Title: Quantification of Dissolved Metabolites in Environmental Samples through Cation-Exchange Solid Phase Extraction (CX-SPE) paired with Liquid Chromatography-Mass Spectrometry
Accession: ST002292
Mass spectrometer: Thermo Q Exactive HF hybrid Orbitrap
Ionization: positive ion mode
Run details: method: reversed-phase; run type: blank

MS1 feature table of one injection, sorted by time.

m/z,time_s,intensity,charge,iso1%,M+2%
193.615,386,3.8e5,-,-,-
111.541,386,3.3e5,-,-,-
183.524,386,2.4e5,-,-,-
309.149,386,2.1e5,-,-,-
223.013,386,1.7e5,-,-,-
152.036,386,9.3e4,-,-,-
201.150,386,7.6e4,-,-,-
250.090,386,6.2e4,-,-,-
192.976,387,2.2e5,-,-,-
137.988,387,1.9e5,-,-,-
102.092,387,1.9e5,-,-,-
124.041,387,1.6e5,-,-,-
102.028,387,9.1e4,-,-,-
166.159,387,7.6e4,-,-,-
165.113,387,7.4e4,-,-,-
152.588,387,6.4e4,-,-,-
357.189,387,6.2e4,-,-,-
188.563,387,4.9e5,-,-,-
102.533,387,4.5e5,-,-,-
190.979,387,3.7e5,-,-,-
171.006,387,2.7e5,-,-,-
113.036,387,1.2e5,-,-,-
167.999,387,1.2e5,-,-,-
110.519,387,1.2e5,-,-,-
109.522,387,1.1e5,-,-,-
283.274,387,7.7e4,-,-,-
111.021,387,3.6e5,-,-,-
157.029,387,1.9e5,-,-,-
156.991,387,1.8e5,-,-,-
186.170,387,1.1e5,-,-,-
182.033,387,7.5e4,-,-,-
158.986,387,7.3e4,-,-,-
288.939,388,8.6e4,-,-,-
140.015,388,7.7e4,-,-,-
152.995,388,2.2e5,-,-,-
226.086,388,1.3e5,-,-,-
153.127,388,7.2e4,-,-,-
201.131,388,9.0e4,-,-,-
223.014,388,7.8e4,-,-,-
382.057,388,7.1e4,-,-,-
251.070,389,1.0e5,-,-,-
234.170,389,6.2e4,-,-,-
171.035,390,2.5e5,-,-,-
356.186,390,2.2e5,-,-,-
254.081,390,1.1e5,-,-,-
151.075,390,1.2e5,-,-,-
188.563,391,4.4e5,-,-,-
189.091,391,2.5e5,1,12,-
271.097,391,6.4e4,-,-,-
165.091,391,1.5e5,-,-,-
253.086,391,7.0e4,-,-,-
438.083,391,1.1e5,-,-,-
169.122,391,8.5e4,-,-,-
163.075,392,1.1e5,-,-,-
102.027,392,9.5e4,-,-,-
300.196,392,7.1e4,-,-,-
254.118,393,8.1e4,-,-,-
211.075,393,2.4e5,1,18,-
102.092,393,1.6e5,-,-,-
183.989,393,7.7e4,-,-,-
204.102,394,7.9e4,-,-,-
214.050,395,1.4e5,-,-,-
159.081,396,2.3e5,1,15,-
230.085,396,1.7e5,-,-,-
183.989,396,7.2e4,-,-,-
196.059,396,6.9e4,-,-,-
197.154,396,6.8e4,-,-,-
111.021,397,4.0e5,-,-,-
155.991,397,8.2e4,-,-,-
102.028,397,1.1e5,-,-,-
226.050,397,1.0e5,-,-,-
102.092,398,1.7e5,-,-,-
193.068,398,1.1e5,-,-,-
173.165,398,1.2e5,-,-,-
180.138,399,1.5e5,-,-,-
183.988,399,7.1e4,-,-,-
210.205,399,1.1e5,-,-,-
102.041,400,1.2e5,-,-,-
176.107,400,2.3e5,-,-,-
202.180,400,1.8e5,-,-,-
224.071,400,1.0e5,-,-,-
209.100,400,1.0e5,-,-,-
228.073,400,6.7e4,-,-,-
188.563,400,4.5e5,-,-,-
253.086,400,1.8e5,1,19,-
183.988,400,7.0e4,-,-,-
374.254,401,6.8e4,-,-,-
158.154,402,3.4e5,1,11,-
188.107,402,4.1e5,1,11,-
195.533,402,1.5e5,-,-,-
234.113,402,1.2e5,-,-,-
280.097,402,6.8e4,-,-,-
183.989,403,6.8e4,-,-,-
111.021,403,3.3e5,-,-,-
163.112,403,3.0e5,1,11,-
135.117,404,7.0e4,-,-,-
187.126,405,3.1e5,-,-,-
153.127,405,1.5e5,-,-,-
222.091,405,1.3e5,-,-,-
171.138,405,1.2e5,-,-,-
188.071,406,9.7e4,-,-,-
200.107,406,1.6e5,-,-,-
192.138,406,1.1e5,-,-,-
219.138,406,8.5e4,-,-,-
183.989,406,7.0e4,-,-,-
111.021,407,4.2e5,-,-,-
95.044,407,1.6e5,-,-,-
102.092,407,1.5e5,-,-,-
305.207,408,1.1e5,-,-,-
206.067,408,8.5e4,-,-,-
190.123,408,8.0e4,-,-,-
214.050,409,3.9e5,1,15,-
249.206,409,7.1e4,-,-,-
188.563,410,4.3e5,-,-,-
186.055,410,9.2e4,-,-,-
189.091,410,8.8e4,-,-,-
244.191,410,1.0e5,-,-,-
183.988,410,7.0e4,-,-,-
135.096,411,9.9e4,-,-,-
388.270,411,8.1e4,-,-,-
134.090,411,3.5e5,-,-,-
196.170,411,2.4e5,1,12,-
195.118,412,1.5e5,-,-,-
394.202,412,1.1e5,-,-,-
183.989,412,8.5e4,-,-,-
135.097,412,1.9e5,-,-,-
191.107,412,9.9e4,-,-,-
133.084,412,2.4e5,-,-,-
301.179,412,1.9e5,-,-,-
302.185,412,1.2e5,-,-,-
188.563,413,3.8e5,-,-,-
102.092,413,1.7e5,-,-,-
211.596,413,1.4e5,-,-,-
230.096,413,1.2e5,2,35,-
196.059,413,1.1e5,-,-,-
250.609,413,8.9e4,2,44,-
299.160,413,7.3e4,-,-,-
219.138,413,7.3e4,-,-,-
230.085,413,1.3e5,-,-,-
297.151,414,6.1e4,-,-,-
312.196,414,8.8e4,-,-,-
342.207,414,6.7e4,-,-,-
209.100,414,2.7e5,1,11,-
230.154,415,7.2e4,-,-,-
181.122,415,4.0e5,1,13,-
163.075,415,3.7e5,1,13,-
261.110,415,3.0e5,1,15,-
221.162,415,2.2e5,-,-,-
205.123,415,7.7e4,-,-,-
200.178,416,1.5e5,-,-,-
262.189,416,1.1e5,-,-,-
284.186,416,9.1e4,-,-,-
207.558,416,6.3e4,-,-,-
217.089,416,1.3e5,-,-,-
226.180,416,1.4e5,-,-,-
205.086,416,1.3e5,-,-,-
227.128,416,1.3e5,-,-,-
217.089,417,1.2e5,-,-,-
175.075,418,2.2e5,-,-,-
183.989,418,7.2e4,-,-,-
246.170,418,1.0e5,-,-,-
387.087,419,6.6e4,-,-,-
246.243,419,9.0e4,-,-,-
214.050,420,9.8e4,-,-,-
163.112,420,2.6e5,1,12,-
169.009,420,8.2e4,-,-,-
438.083,422,4.0e5,1,26,-
102.092,422,1.6e5,-,-,-
261.110,422,4.7e5,1,12,-
163.075,422,3.6e5,1,10,-
239.128,422,3.4e5,1,16,-
284.186,422,2.3e5,1,16,-
105.034,422,8.5e4,-,-,-
109.102,423,1.2e5,-,-,-
189.091,423,9.2e4,-,-,-
155.107,423,1.3e5,-,-,-
202.123,423,8.9e4,-,-,-
219.102,423,6.7e4,-,-,-
257.045,424,8.9e4,-,-,-
106.029,424,8.6e4,-,-,-
191.107,424,1.5e5,-,-,-
230.095,424,1.4e5,2,35,-
229.068,424,1.1e5,-,-,-
299.160,424,7.7e4,-,-,-
157.122,424,7.7e4,-,-,-
297.151,424,6.7e4,-,-,-
280.146,424,6.5e4,-,-,-
241.141,424,6.9e4,-,-,-
411.090,425,8.5e4,-,-,-
102.092,426,1.3e5,-,-,-
414.191,426,6.3e4,-,-,-
299.092,426,1.0e5,1,25,-
361.144,427,8.8e4,-,-,-
102.092,428,1.5e5,-,-,-
188.107,428,4.6e5,1,14,-
214.110,428,6.1e4,-,-,-
260.113,429,1.7e5,-,-,-
188.563,429,4.0e5,-,-,-
278.118,430,1.4e5,-,-,-
198.176,430,8.2e4,-,-,-
